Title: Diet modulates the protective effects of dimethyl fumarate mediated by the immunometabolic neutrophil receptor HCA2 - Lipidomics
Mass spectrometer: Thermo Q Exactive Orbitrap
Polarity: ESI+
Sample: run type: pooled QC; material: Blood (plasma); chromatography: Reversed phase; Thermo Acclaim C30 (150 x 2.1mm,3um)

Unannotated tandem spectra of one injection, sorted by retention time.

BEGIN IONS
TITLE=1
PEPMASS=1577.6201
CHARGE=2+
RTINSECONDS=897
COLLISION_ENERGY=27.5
366.2734 9
584.7502 13
600.6727 11
652.6017 100
653.6118 28
727.1765 16
776.5941 87
777.6030 29
835.6726 68
836.6788 22
1199.8088 96
1200.8169 30
2197.7039 14
END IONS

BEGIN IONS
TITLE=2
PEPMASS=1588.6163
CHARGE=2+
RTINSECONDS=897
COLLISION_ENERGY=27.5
221.0700 5
239.2071 5
276.5587 6
477.8123 7
652.6022 82
653.6124 22
775.4235 8
776.5945 100
777.6029 26
821.0381 7
835.6683 52
836.6780 12
850.5724 7
2432.3220 12
END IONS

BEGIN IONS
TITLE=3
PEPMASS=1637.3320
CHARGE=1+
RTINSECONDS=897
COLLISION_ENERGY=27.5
120.1799 10
121.6071 10
146.9822 28
152.7066 11
162.7042 11
184.0736 87
214.9544 13
222.3873 14
363.4314 16
612.4125 20
652.5999 100
653.6091 61
776.5908 83
777.6082 33
1102.0808 25
1446.2905 21
END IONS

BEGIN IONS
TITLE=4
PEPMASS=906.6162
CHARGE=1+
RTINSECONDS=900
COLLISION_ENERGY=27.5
68.9727 5
86.0966 34
91.9494 17
91.9553 11
131.9480 5
146.9821 100
192.1254 5
286.8470 6
633.5800 26
655.5610 58
657.3431 6
779.5596 40
838.6315 27
END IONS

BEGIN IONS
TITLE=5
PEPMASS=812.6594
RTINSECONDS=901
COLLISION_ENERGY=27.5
57.0704 3
71.0859 4
85.1014 3
86.0967 33
95.0858 3
146.9822 100
184.0739 56
469.2686 4
607.5674 22
629.5443 28
753.5468 7
END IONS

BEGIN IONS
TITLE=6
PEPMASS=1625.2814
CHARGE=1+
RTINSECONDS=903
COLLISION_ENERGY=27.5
146.9819 38
626.5869 100
627.5955 35
628.5947 14
652.6050 60
653.6077 34
654.6106 19
655.5670 14
750.5768 77
751.5875 19
752.5890 18
776.5977 47
777.6025 31
778.6038 13
779.5702 25
809.6577 30
812.6245 15
835.6702 19
END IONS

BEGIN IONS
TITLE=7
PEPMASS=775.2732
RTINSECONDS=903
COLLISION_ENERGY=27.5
91.9508 8
167.0560 7
184.0740 100
185.0773 7
225.0433 9
226.0438 5
227.0409 4
239.0962 16
240.0957 8
241.0936 5
299.0625 5
300.0625 4
301.0622 3
END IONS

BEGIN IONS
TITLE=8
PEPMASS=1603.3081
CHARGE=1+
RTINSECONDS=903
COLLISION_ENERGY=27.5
143.4256 3
160.2899 4
184.0738 100
185.0774 6
194.3988 4
284.1732 4
306.3954 5
331.3641 5
349.9514 5
398.2013 6
411.2648 5
463.3436 6
626.5836 9
END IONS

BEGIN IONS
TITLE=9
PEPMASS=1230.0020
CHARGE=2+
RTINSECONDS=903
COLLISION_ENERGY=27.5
205.9628 12
370.5862 12
523.6257 14
626.5869 41
627.5926 33
652.6023 100
653.6082 48
750.5843 41
751.5739 22
776.5934 63
777.6031 57
809.6539 26
835.6663 39
836.6798 33
986.1992 15
1017.8458 18
1117.9210 20
END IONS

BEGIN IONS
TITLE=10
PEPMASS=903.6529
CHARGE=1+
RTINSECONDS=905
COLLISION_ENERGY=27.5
86.0967 21
91.9526 8
146.9821 19
184.0744 9
652.6026 100
776.5956 50
835.6718 11
END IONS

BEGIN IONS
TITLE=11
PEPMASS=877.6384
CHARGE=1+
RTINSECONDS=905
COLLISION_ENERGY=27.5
86.0967 25
91.9520 8
146.9821 15
184.0739 30
185.0777 4
586.5903 3
626.5864 100
750.5793 61
809.6546 15
END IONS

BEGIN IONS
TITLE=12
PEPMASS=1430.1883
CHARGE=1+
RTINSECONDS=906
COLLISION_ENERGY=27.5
146.9827 13
159.8404 4
209.9034 4
277.9698 4
286.2660 4
302.2707 4
626.5858 100
652.5983 5
750.5796 66
809.6562 23
END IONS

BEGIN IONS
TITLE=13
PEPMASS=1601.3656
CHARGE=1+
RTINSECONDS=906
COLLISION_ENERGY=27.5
143.1323 3
146.9819 8
154.9759 3
158.9431 4
162.4994 3
174.0845 4
177.3178 4
184.0740 100
186.4122 4
194.0167 4
286.4126 5
322.2579 4
365.3994 5
626.5877 14
627.5921 10
750.5786 8
751.5914 10
1304.8302 6
END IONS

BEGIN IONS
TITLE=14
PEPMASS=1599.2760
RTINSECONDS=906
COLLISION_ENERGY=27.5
146.9816 25
184.0740 58
198.0893 7
247.3077 7
253.7345 7
294.4929 6
308.2047 7
626.5873 100
627.5938 43
628.5963 13
629.5530 15
750.5779 71
751.5816 33
809.6515 32
810.6587 10
811.6705 10
812.6257 18
874.4789 9
END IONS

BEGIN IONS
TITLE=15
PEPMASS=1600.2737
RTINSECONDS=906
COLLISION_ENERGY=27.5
146.9817 15
154.6348 4
172.1437 4
184.0739 100
378.8235 6
557.9080 6
626.5870 35
627.5922 27
628.5924 9
750.5809 33
751.5821 14
END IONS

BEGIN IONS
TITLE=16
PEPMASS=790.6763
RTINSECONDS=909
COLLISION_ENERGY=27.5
86.0966 4
184.0740 100
185.0774 4
END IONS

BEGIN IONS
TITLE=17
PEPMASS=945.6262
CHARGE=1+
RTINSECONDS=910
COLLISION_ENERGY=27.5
86.0968 20
91.9478 14
91.9542 25
126.1124 5
146.9825 16
157.0052 5
626.5860 100
750.5800 65
809.6483 19
867.2344 6
END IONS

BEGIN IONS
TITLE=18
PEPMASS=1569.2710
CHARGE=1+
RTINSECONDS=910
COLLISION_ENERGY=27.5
113.6569 4
152.5762 5
155.7333 4
164.3300 5
184.0738 100
239.8784 5
290.5339 6
322.1218 5
377.7898 6
626.5870 7
663.6042 7
835.6652 7
END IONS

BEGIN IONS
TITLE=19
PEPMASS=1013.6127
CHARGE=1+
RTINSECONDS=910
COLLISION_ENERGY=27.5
86.0967 19
91.9540 28
101.0442 11
120.1333 11
146.9829 17
238.0871 11
294.9048 12
378.4679 12
387.8576 12
614.4302 11
626.5854 97
654.5480 20
744.0696 13
750.5808 100
809.6519 61
833.6307 12
END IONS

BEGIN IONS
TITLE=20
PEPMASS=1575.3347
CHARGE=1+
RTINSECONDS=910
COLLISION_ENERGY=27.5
121.1478 6
140.3424 7
150.8319 7
179.7274 8
184.0740 100
239.9060 10
365.6035 13
554.0648 14
590.1034 12
809.6530 16
1486.4326 14
END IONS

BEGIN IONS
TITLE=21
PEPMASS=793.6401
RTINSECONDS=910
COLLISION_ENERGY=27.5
184.0740 7
252.2693 10
253.2728 5
264.2694 100
265.2727 59
282.2800 9
283.2827 6
615.6288 4
END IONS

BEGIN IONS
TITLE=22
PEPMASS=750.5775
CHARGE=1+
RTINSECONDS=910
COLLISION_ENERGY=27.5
56.9320 9
67.9680 10
78.0511 11
91.9502 35
146.9822 32
155.9649 13
184.0742 22
501.4021 13
626.5865 100
660.8236 16
660.9507 14
END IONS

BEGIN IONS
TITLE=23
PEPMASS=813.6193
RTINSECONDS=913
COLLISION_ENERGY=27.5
86.0966 4
184.0740 100
END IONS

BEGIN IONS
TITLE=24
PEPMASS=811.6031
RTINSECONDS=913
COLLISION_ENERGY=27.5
86.0967 19
87.0998 4
91.9534 7
146.9823 20
184.0741 53
185.0777 6
252.2686 12
253.2715 7
264.2693 100
265.2728 58
282.2802 12
283.2831 8
613.6088 4
615.6287 3
627.5893 16
628.5950 52
631.6193 4
752.5878 21
END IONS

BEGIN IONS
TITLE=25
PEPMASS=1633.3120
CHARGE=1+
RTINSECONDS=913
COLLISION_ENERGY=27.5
128.6222 30
140.1378 29
146.9820 65
202.3452 45
297.3362 47
320.8480 44
362.5725 48
415.1191 58
594.4354 53
626.5840 72
763.5751 100
764.5771 98
822.6391 72
1284.8866 64
1452.0071 74
END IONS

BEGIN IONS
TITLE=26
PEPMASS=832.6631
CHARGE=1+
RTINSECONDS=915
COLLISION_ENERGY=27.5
91.9483 1
91.9542 1
167.8575 1
184.0745 1
208.1622 1
648.6212 1
832.6661 100
END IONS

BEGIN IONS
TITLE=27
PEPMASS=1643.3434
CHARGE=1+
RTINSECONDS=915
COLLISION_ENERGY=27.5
832.6664 100
832.8252 5
833.6690 72
1592.6387 3
END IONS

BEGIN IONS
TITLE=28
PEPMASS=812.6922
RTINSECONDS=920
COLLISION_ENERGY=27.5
86.0965 14
91.9532 6
146.9823 29
184.0740 100
185.0773 6
264.2698 8
265.2726 8
266.2766 3
607.5667 5
629.5375 11
753.5343 3
END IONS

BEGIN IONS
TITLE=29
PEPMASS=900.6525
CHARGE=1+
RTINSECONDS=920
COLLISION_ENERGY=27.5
87.0428 27
91.9486 81
91.9545 56
129.9385 27
169.8316 30
392.0053 30
534.0547 32
796.2531 34
832.6578 100
END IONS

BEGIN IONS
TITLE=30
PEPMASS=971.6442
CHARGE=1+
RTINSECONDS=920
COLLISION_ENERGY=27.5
91.9495 96
129.1079 26
137.9866 22
199.2092 23
301.8371 26
304.7219 24
652.6003 100
690.6996 28
776.5925 69
874.8167 31
926.3486 24
947.5949 24
END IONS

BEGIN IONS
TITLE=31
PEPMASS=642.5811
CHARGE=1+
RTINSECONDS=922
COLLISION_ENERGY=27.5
91.9493 22
262.2259 5
334.1690 5
444.6731 6
460.3063 6
471.2022 7
480.6597 5
554.0714 6
578.5897 12
642.5816 100
END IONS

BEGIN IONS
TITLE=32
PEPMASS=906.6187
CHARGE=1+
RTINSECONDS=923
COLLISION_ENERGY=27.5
86.0968 42
91.9529 67
146.9824 100
340.8364 18
342.2438 17
611.8289 19
633.5862 27
655.5630 98
777.2315 20
779.5519 52
838.6253 39
855.0076 21
END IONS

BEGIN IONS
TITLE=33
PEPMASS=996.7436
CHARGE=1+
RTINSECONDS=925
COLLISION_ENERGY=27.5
71.0858 63
85.1014 84
90.0576 25
91.9516 100
219.1750 76
637.5535 98
689.2124 29
953.0485 25
END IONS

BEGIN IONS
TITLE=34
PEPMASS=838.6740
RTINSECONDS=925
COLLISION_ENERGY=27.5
86.0968 33
91.9532 6
97.1015 4
146.9822 100
184.0741 55
259.7782 4
343.8237 4
633.5836 15
655.5680 27
779.5687 12
838.6749 71
END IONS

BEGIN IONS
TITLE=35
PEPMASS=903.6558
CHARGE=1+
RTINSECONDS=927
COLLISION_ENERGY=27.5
86.0966 24
91.9501 11
146.9821 17
184.0736 15
224.7701 3
652.6017 100
776.5970 51
835.6620 12
899.0788 3
END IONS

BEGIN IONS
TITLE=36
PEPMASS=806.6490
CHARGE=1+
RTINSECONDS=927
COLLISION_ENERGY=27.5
91.9482 1
91.9541 1
184.0737 2
387.2906 2
626.5866 1
806.6500 100
END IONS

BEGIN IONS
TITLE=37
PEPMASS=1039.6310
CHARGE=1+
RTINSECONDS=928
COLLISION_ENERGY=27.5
86.0965 13
91.9506 52
146.9826 14
304.9138 11
309.2755 11
474.0912 11
541.5217 13
652.6012 100
776.6028 55
835.6599 33
872.2256 11
877.6664 14
958.7391 12
END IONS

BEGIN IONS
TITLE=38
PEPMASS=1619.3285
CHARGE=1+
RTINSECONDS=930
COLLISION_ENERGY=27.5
114.4586 6
126.4269 7
193.2605 10
300.1131 8
358.2849 13
652.6010 100
776.5995 51
835.6609 21
918.0568 12
1046.0208 14
1289.8894 12
END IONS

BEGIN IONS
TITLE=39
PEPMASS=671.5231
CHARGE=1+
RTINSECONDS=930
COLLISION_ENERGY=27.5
53.1276 10
71.1133 12
81.1565 10
91.9529 41
93.1409 11
115.3655 10
126.4284 11
151.3300 13
299.8936 14
671.5219 100
END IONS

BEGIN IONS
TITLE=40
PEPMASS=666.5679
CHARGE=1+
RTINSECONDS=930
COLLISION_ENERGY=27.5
70.0382 34
76.9466 39
85.9548 40
91.9532 100
225.2701 44
395.4058 39
525.6802 46
529.8964 45
646.2429 43
END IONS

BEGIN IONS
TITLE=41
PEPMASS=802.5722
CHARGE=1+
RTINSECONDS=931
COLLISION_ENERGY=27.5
64.0949 3
86.0967 6
91.9531 12
167.9806 6
184.0739 100
185.0768 16
185.9912 4
186.0785 5
410.6790 4
504.5691 4
504.6511 3
712.5107 4
802.5690 21
END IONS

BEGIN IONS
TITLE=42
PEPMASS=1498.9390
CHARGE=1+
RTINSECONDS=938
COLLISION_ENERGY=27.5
122.1275 13
126.0551 25
138.0552 17
144.0660 23
186.0767 34
204.0871 100
264.2700 64
290.0885 22
805.9310 16
END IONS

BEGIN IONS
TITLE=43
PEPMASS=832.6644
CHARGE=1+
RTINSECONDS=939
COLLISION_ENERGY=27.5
91.9537 38
130.0936 12
146.9823 17
184.0743 100
235.2306 14
426.4046 13
649.5221 18
788.5947 15
832.6678 92
END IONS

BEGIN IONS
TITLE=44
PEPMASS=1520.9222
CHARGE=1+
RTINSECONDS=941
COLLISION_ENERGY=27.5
120.0501 7
123.2202 7
202.1795 8
236.0524 7
237.4576 7
333.4434 8
499.3807 8
1213.8279 100
END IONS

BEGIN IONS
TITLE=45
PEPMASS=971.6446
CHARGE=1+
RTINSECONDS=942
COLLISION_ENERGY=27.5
86.0968 18
91.9500 48
94.1040 13
420.9167 17
617.9512 15
652.5988 100
776.5883 62
822.8649 15
END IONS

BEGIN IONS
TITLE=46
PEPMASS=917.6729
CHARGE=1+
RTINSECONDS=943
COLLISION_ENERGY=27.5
86.0967 18
91.9526 59
95.0774 15
146.9829 32
177.7966 17
201.1407 13
309.2809 16
375.3892 18
406.9123 15
666.6187 100
790.6048 40
END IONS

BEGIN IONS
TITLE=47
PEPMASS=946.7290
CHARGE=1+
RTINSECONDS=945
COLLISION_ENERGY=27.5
67.0639 10
91.9508 41
97.0646 12
121.0520 12
219.1748 34
244.2280 14
303.8983 14
337.2762 100
392.2934 19
617.4789 16
END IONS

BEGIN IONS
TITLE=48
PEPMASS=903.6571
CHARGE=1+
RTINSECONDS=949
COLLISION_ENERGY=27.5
86.0967 14
91.9509 31
146.9817 10
184.0737 100
185.0781 12
206.8862 11
208.0380 8
652.6020 92
776.5894 38
835.6680 15
862.8279 10
END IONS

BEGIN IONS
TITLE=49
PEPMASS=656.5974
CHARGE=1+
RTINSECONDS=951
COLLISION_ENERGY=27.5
51.9922 4
72.9547 6
76.0034 3
91.9498 17
193.0785 4
204.9531 4
656.5969 100
END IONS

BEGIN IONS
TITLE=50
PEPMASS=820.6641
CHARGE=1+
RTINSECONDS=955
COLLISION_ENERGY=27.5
91.9500 18
184.0737 26
288.9273 5
496.5396 6
754.8287 5
820.6654 100
END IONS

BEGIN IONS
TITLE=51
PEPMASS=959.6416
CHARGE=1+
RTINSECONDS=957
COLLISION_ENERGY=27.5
86.0967 18
89.0600 3
91.9493 13
146.9825 16
205.1920 4
213.9265 3
245.2649 4
399.4720 4
526.9785 4
600.7146 4
640.6018 100
673.9766 4
716.1534 4
764.5959 65
823.6704 20
END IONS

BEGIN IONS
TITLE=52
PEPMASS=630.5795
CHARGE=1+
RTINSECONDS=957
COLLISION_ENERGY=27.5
62.0931 5
91.9521 24
262.2539 24
343.1593 6
535.2044 6
630.5807 100
END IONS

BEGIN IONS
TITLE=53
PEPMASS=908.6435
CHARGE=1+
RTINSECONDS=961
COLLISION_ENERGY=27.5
86.0968 24
91.9498 34
92.8662 8
96.0702 9
102.9735 8
136.8629 10
146.9827 10
165.0706 9
184.0738 10
205.7734 10
398.3485 10
431.0476 10
585.1951 9
640.6013 100
652.9586 10
732.6299 10
764.5944 60
823.6603 13
END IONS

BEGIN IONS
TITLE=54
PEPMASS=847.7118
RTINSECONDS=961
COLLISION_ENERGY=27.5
60.0448 34
63.0469 20
83.0440 21
91.9492 81
144.9175 28
167.0565 54
184.0739 100
221.0860 33
225.0434 73
239.0965 76
240.0975 31
282.2805 38
299.0615 37
616.6402 28
667.6445 60
END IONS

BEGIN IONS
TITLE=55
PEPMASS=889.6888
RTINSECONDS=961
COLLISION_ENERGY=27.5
63.0187 29
91.9483 56
91.9542 64
120.0254 29
221.9858 27
464.6827 36
574.8373 32
609.4493 49
889.6837 100
END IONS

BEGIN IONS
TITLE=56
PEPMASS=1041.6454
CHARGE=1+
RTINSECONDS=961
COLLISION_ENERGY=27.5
91.9483 27
91.9531 39
135.9893 22
367.2864 23
640.5993 95
764.5955 100
823.6685 41
END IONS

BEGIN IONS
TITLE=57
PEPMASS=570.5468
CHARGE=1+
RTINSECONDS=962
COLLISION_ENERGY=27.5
57.0706 53
67.0549 37
69.0705 44
71.0856 59
81.0704 44
83.0861 64
85.1015 56
91.9506 77
95.0861 72
109.1017 48
250.8108 27
543.1457 31
545.7471 30
570.5486 100
END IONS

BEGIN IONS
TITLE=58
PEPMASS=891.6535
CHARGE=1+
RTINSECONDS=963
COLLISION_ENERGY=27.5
84.9550 3
86.0966 20
91.9517 5
146.9822 16
640.6023 100
764.5953 70
823.6685 16
END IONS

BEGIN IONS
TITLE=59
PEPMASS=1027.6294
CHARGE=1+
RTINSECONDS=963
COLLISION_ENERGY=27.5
74.0255 4
86.0966 24
91.9517 27
146.9824 9
163.8782 5
415.3191 6
640.6025 98
764.5957 100
823.6653 42
957.8958 6
END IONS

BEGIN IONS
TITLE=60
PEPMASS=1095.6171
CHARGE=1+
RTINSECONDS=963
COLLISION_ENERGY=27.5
77.0210 6
86.0966 15
87.1209 6
91.9538 23
129.9010 7
146.9823 11
222.8813 8
353.8523 7
640.6043 89
764.5964 100
823.6670 40
949.7245 9
END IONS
